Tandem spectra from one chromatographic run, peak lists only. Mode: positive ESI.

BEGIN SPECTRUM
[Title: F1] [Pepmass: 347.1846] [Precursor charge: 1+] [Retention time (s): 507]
Peak m/z;Relative [%]
81.070;8
107.085;9
145.101;8
159.117;9
283.170;12
301.179;15
311.165;12
329.174;25
329.212;10
347.184;100
END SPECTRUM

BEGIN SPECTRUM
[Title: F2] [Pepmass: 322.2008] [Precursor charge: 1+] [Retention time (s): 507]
Peak m/z;Relative [%]
83.049;6
119.086;7
187.112;6
189.128;4
227.143;6
241.159;6
269.153;6
287.164;100
305.174;21
322.202;13
END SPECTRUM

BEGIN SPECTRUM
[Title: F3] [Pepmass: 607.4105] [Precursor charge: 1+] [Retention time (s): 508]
Peak m/z;Relative [%]
214.159;32
228.175;3
229.182;12
256.206;10
324.268;3
461.353;3
589.404;6
607.412;100
END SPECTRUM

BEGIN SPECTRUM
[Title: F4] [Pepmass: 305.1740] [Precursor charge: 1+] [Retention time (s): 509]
Peak m/z;Relative [%]
107.086;23
119.086;21
159.117;20
165.055;20
203.107;17
245.153;17
259.170;26
263.164;19
287.165;64
305.174;100
END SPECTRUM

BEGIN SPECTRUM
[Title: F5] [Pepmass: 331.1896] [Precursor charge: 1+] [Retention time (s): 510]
Peak m/z;Relative [%]
95.086;8
107.086;10
121.101;10
133.102;10
157.101;9
271.170;11
285.185;16
295.169;9
313.180;29
331.189;100
END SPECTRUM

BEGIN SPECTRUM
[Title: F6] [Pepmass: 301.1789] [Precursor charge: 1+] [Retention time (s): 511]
Peak m/z;Relative [%]
119.086;7
157.102;9
197.132;9
199.112;6
209.133;7
237.164;16
255.174;10
265.159;11
283.169;35
301.179;100
END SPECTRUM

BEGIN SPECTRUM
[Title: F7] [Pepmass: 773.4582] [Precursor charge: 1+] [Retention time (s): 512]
Peak m/z;Relative [%]
159.118;3
368.818;3
677.423;4
695.424;16
713.436;39
723.280;4
773.461;100
END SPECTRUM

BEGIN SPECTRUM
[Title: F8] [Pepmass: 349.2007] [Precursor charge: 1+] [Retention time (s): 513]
Peak m/z;Relative [%]
109.101;55
113.060;28
157.101;27
159.117;23
171.117;26
285.185;31
303.193;24
313.179;34
331.190;49
349.200;100
END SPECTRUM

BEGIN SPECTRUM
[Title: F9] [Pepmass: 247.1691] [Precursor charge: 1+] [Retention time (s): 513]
Peak m/z;Relative [%]
81.070;43
105.070;43
109.065;49
155.086;38
159.117;50
187.148;47
205.159;39
211.148;65
229.159;49
247.169;100
END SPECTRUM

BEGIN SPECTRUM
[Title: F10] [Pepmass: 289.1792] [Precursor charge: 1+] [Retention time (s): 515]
Peak m/z;Relative [%]
109.065;15
145.101;13
151.076;35
157.101;16
171.117;16
229.159;16
243.139;13
243.174;12
271.169;34
289.179;100
END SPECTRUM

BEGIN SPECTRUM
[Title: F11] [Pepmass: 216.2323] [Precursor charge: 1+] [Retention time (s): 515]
Peak m/z;Relative [%]
83.086;15
97.101;11
151.938;4
198.222;100
216.233;6
END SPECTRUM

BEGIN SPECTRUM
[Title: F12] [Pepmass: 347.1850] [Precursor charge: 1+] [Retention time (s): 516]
Peak m/z;Relative [%]
107.086;15
159.117;22
171.117;11
205.122;11
229.122;13
283.169;13
301.180;17
311.164;15
329.174;30
347.184;100
END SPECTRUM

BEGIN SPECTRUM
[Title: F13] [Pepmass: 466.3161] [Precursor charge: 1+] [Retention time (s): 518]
Peak m/z;Relative [%]
106.050;62
109.101;88
121.101;70
135.117;81
147.117;79
159.117;74
161.133;76
173.133;71
187.148;80
430.296;100
END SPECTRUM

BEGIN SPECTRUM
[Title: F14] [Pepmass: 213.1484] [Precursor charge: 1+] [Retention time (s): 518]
Peak m/z;Relative [%]
83.086;96
88.076;8
95.086;7
111.080;12
113.060;20
135.117;100
145.043;6
177.128;11
195.138;31
213.147;42
END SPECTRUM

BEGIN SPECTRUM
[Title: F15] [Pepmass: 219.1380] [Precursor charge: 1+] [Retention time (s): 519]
Peak m/z;Relative [%]
121.065;6
131.086;5
149.060;8
159.117;7
163.076;17
164.083;23
173.133;6
177.091;100
191.106;8
219.138;63
END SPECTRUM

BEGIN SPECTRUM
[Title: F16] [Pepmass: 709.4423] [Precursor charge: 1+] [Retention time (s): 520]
Peak m/z;Relative [%]
495.808;2
537.367;2
654.454;2
655.412;3
673.419;10
691.436;12
709.445;100
END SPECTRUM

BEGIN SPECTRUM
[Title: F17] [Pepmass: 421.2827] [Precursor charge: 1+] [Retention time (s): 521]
Peak m/z;Relative [%]
80.050;7
91.054;4
93.070;4
94.065;32
119.086;6
142.027;9
245.226;6
262.253;100
280.263;11
360.230;5
END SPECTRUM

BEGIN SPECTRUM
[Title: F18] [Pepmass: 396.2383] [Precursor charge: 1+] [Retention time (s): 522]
Peak m/z;Relative [%]
83.049;100
95.049;46
95.086;29
121.101;27
123.081;16
139.112;36
165.091;92
179.143;37
378.228;23
396.238;22
END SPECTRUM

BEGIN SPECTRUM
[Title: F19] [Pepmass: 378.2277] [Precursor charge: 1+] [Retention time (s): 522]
Peak m/z;Relative [%]
81.070;6
93.070;14
95.049;65
95.086;19
121.101;26
137.096;18
139.112;33
156.138;7
165.091;100
223.095;5
END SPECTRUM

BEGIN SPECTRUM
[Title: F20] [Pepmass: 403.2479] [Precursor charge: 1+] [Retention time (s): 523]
Peak m/z;Relative [%]
95.086;95
105.070;29
107.086;31
109.101;40
133.101;100
137.096;50
151.076;36
161.133;42
169.086;51
403.249;34
END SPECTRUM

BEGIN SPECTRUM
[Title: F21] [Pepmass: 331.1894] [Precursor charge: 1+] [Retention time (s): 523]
Peak m/z;Relative [%]
107.085;5
121.101;6
133.101;6
145.101;5
159.117;5
173.132;4
257.949;4
285.184;9
313.179;12
331.188;100
END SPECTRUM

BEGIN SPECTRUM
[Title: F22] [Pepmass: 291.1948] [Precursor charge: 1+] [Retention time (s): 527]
Peak m/z;Relative [%]
97.065;86
119.086;23
121.101;20
171.117;21
173.132;25
189.128;22
215.144;33
245.153;20
273.185;100
291.195;76
END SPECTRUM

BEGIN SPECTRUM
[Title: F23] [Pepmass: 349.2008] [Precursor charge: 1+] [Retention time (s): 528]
Peak m/z;Relative [%]
107.086;31
109.101;24
157.101;29
159.117;26
171.117;24
285.185;44
303.195;24
313.179;43
331.190;68
349.200;100
END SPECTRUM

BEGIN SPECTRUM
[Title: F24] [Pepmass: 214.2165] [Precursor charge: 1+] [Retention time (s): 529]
Peak m/z;Relative [%]
81.070;13
83.086;8
95.086;19
97.101;6
109.101;9
123.117;4
137.133;1
149.941;2
196.206;4
214.217;100
END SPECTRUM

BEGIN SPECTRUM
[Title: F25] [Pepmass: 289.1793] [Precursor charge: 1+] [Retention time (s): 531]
Peak m/z;Relative [%]
107.086;15
133.101;14
145.101;18
159.117;17
171.118;16
173.097;15
229.159;18
243.175;35
271.170;52
289.179;100
END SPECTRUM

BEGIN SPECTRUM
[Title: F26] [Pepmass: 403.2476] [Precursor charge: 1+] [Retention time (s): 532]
Peak m/z;Relative [%]
95.086;100
105.070;31
109.101;64
131.086;42
133.101;48
137.096;96
161.133;33
169.086;38
385.239;32
403.249;71
END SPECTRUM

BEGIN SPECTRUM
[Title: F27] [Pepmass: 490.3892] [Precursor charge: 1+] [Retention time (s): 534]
Peak m/z;Relative [%]
93.070;4
110.097;100
472.379;26
490.389;46
END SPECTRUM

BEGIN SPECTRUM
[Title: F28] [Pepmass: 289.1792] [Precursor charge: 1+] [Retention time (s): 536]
Peak m/z;Relative [%]
95.086;20
109.065;17
119.086;21
145.101;18
149.060;40
191.143;18
231.139;19
243.174;22
271.169;80
289.179;100
END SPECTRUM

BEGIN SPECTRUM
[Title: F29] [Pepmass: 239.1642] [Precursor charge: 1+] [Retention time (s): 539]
Peak m/z;Relative [%]
85.065;39
109.065;22
109.101;5
137.096;46
151.076;16
155.107;5
179.107;16
193.123;45
221.154;45
239.164;100
END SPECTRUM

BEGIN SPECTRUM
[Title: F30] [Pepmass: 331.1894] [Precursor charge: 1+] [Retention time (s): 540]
Peak m/z;Relative [%]
81.070;5
107.086;6
225.165;5
229.123;5
267.174;5
271.169;5
285.185;9
295.171;6
313.180;14
331.188;100
END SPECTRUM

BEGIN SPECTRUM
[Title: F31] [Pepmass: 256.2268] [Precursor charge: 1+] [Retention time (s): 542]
Peak m/z;Relative [%]
81.070;20
95.086;27
97.101;7
109.101;20
112.112;15
123.117;10
154.123;8
179.180;5
196.206;100
238.217;37
END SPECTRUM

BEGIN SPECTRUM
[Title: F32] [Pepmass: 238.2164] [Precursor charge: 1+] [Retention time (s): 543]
Peak m/z;Relative [%]
81.070;20
83.086;5
95.086;34
109.101;17
112.112;18
123.117;9
154.123;7
179.179;6
196.206;100
238.217;44
END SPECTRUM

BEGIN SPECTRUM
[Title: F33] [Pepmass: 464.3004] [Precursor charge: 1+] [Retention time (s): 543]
Peak m/z;Relative [%]
98.096;67
210.149;12
228.160;5
428.281;9
446.290;31
464.301;100
END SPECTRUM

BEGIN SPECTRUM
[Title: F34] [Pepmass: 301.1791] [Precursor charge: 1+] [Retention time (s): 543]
Peak m/z;Relative [%]
95.086;6
119.086;8
131.086;6
197.132;6
237.164;13
240.232;7
255.174;9
265.159;6
283.169;33
301.179;100
END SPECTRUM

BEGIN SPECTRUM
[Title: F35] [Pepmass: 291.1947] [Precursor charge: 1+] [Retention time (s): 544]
Peak m/z;Relative [%]
133.101;10
171.117;9
175.112;12
203.143;11
213.164;12
229.159;13
231.175;30
255.175;13
273.185;100
291.195;52
END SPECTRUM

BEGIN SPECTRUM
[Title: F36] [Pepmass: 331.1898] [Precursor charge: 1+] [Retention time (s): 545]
Peak m/z;Relative [%]
95.085;9
107.085;10
121.101;8
171.117;21
185.132;9
267.174;10
271.169;12
285.184;21
313.179;22
331.188;100
END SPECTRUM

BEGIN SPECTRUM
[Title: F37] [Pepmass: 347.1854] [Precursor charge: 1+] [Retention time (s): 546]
Peak m/z;Relative [%]
119.086;11
145.101;12
159.117;16
183.117;19
187.112;13
255.174;27
283.169;23
301.180;29
329.174;24
347.185;100
END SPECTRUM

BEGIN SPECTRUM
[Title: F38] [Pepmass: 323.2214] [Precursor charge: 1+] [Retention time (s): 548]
Peak m/z;Relative [%]
91.054;44
93.070;40
119.086;44
121.101;66
133.101;100
135.117;43
147.117;77
213.164;91
231.175;87
323.221;57
END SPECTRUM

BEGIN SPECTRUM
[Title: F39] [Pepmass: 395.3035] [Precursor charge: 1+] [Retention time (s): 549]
Peak m/z;Relative [%]
85.101;31
126.032;24
197.227;6
270.279;100
395.302;4
END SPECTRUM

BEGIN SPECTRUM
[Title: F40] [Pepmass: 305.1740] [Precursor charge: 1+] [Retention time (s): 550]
Peak m/z;Relative [%]
107.086;22
109.065;29
121.101;26
151.075;22
195.101;25
205.122;21
259.170;25
287.165;38
287.201;21
305.174;100
END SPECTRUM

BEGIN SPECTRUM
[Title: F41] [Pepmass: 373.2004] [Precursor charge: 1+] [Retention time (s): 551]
Peak m/z;Relative [%]
109.065;16
145.101;11
159.117;11
171.117;9
253.159;9
281.190;11
309.186;15
327.195;26
355.190;12
373.200;100
END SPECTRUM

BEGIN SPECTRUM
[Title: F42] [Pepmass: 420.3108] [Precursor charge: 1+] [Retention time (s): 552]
Peak m/z;Relative [%]
81.070;10
94.065;60
96.081;74
121.065;10
150.128;12
204.138;11
205.123;15
384.291;34
402.301;100
420.313;25
END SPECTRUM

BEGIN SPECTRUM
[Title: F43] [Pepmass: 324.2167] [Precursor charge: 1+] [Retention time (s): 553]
Peak m/z;Relative [%]
95.086;6
97.065;9
109.065;6
113.096;20
151.076;6
155.107;100
231.138;7
233.154;17
249.149;8
307.190;7
END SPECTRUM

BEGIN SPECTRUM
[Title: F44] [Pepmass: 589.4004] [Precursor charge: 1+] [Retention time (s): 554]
Peak m/z;Relative [%]
201.151;1
214.159;26
216.175;4
228.175;3
229.183;15
256.205;8
324.269;5
461.355;2
571.335;2
589.401;100
END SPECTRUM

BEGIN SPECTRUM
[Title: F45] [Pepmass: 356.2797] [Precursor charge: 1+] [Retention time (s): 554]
Peak m/z;Relative [%]
80.050;7
82.065;14
94.065;9
109.065;100
112.076;12
145.101;8
146.097;8
149.096;8
209.118;7
237.113;8
END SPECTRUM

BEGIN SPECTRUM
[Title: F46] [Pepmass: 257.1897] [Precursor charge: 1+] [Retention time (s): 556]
Peak m/z;Relative [%]
85.065;25
143.086;61
157.101;40
171.117;22
173.132;33
197.132;23
199.148;98
201.128;24
239.180;24
257.190;100
END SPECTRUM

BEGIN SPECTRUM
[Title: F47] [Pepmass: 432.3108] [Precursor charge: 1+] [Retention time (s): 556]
Peak m/z;Relative [%]
79.054;9
93.070;11
94.065;57
96.081;67
121.065;10
150.128;11
205.122;15
396.292;29
414.301;100
432.311;30
END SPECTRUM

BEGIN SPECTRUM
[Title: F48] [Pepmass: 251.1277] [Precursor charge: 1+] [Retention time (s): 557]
Peak m/z;Relative [%]
93.070;34
95.049;43
109.065;100
109.101;61
145.101;52
173.096;89
191.107;46
209.117;37
233.154;21
251.126;31
END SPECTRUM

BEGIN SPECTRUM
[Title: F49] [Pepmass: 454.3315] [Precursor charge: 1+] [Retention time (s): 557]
Peak m/z;Relative [%]
107.086;69
119.086;73
121.101;65
133.101;66
135.117;59
147.081;82
173.133;64
187.148;77
436.321;100
454.336;90
END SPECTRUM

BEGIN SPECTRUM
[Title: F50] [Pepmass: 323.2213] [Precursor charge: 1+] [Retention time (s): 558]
Peak m/z;Relative [%]
105.070;40
119.086;56
121.101;60
131.086;39
133.101;100
135.117;44
147.117;66
213.164;76
231.175;93
323.223;45
END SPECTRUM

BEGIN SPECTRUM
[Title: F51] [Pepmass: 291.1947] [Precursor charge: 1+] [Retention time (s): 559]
Peak m/z;Relative [%]
93.070;24
107.086;25
119.086;33
133.101;24
159.117;32
173.133;39
233.154;32
273.149;28
273.185;87
291.195;100
END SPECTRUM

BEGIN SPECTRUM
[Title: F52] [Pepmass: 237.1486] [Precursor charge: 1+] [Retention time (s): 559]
Peak m/z;Relative [%]
83.086;8
85.029;8
95.086;5
113.023;100
121.101;18
125.133;14
159.117;5
173.133;9
219.138;15
237.148;22
END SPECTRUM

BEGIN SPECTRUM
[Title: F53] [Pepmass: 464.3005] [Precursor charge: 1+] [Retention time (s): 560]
Peak m/z;Relative [%]
106.050;56
107.086;66
109.101;100
121.101;81
135.117;93
151.112;75
159.117;58
171.117;54
185.133;54
428.280;71
END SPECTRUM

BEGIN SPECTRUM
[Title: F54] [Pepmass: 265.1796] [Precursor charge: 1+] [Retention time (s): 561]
Peak m/z;Relative [%]
145.101;19
159.117;20
163.112;16
189.128;21
191.107;16
201.164;25
211.148;18
219.175;61
229.159;57
247.169;100
END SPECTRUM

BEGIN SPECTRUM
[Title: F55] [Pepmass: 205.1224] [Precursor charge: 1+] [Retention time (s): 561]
Peak m/z;Relative [%]
107.086;11
113.964;14
119.086;12
131.086;11
131.974;10
145.101;15
159.117;34
163.112;11
187.112;16
205.122;100
END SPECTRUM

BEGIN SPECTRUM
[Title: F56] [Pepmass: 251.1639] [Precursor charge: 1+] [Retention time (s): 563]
Peak m/z;Relative [%]
95.086;14
109.101;52
119.086;12
123.117;19
133.101;11
151.076;17
177.091;13
187.148;10
215.143;13
233.154;100
END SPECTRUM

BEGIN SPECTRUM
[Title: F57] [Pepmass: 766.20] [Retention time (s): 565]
Peak m/z;Relative [%]
431.709;4
530.643;4
658.273;5
691.155;5
694.250;15
730.221;28
766.207;100
END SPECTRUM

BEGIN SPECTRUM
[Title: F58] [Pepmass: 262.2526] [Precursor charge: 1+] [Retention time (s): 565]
Peak m/z;Relative [%]
81.070;17
93.070;12
95.086;18
105.070;15
107.086;17
119.086;11
121.101;12
124.112;12
149.132;8
262.253;100
END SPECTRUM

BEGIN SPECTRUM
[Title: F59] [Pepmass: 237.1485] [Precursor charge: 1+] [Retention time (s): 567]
Peak m/z;Relative [%]
119.086;21
131.086;21
159.117;96
161.133;100
177.128;21
187.112;21
191.143;27
205.123;95
219.138;95
237.148;21
END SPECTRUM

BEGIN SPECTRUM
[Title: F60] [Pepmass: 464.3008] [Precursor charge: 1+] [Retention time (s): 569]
Peak m/z;Relative [%]
106.050;58
107.086;60
109.101;98
121.101;74
135.117;91
151.112;78
171.117;58
185.133;56
428.280;100
446.290;72
END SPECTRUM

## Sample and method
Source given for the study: environmental samples
MS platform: Q Exactive
Study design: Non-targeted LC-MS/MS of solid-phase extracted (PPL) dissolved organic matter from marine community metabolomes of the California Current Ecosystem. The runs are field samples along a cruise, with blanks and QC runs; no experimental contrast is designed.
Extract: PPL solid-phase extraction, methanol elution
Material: seawater dissolved organic matter
Latitude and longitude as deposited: 34.85 N, 121.48 W
Method: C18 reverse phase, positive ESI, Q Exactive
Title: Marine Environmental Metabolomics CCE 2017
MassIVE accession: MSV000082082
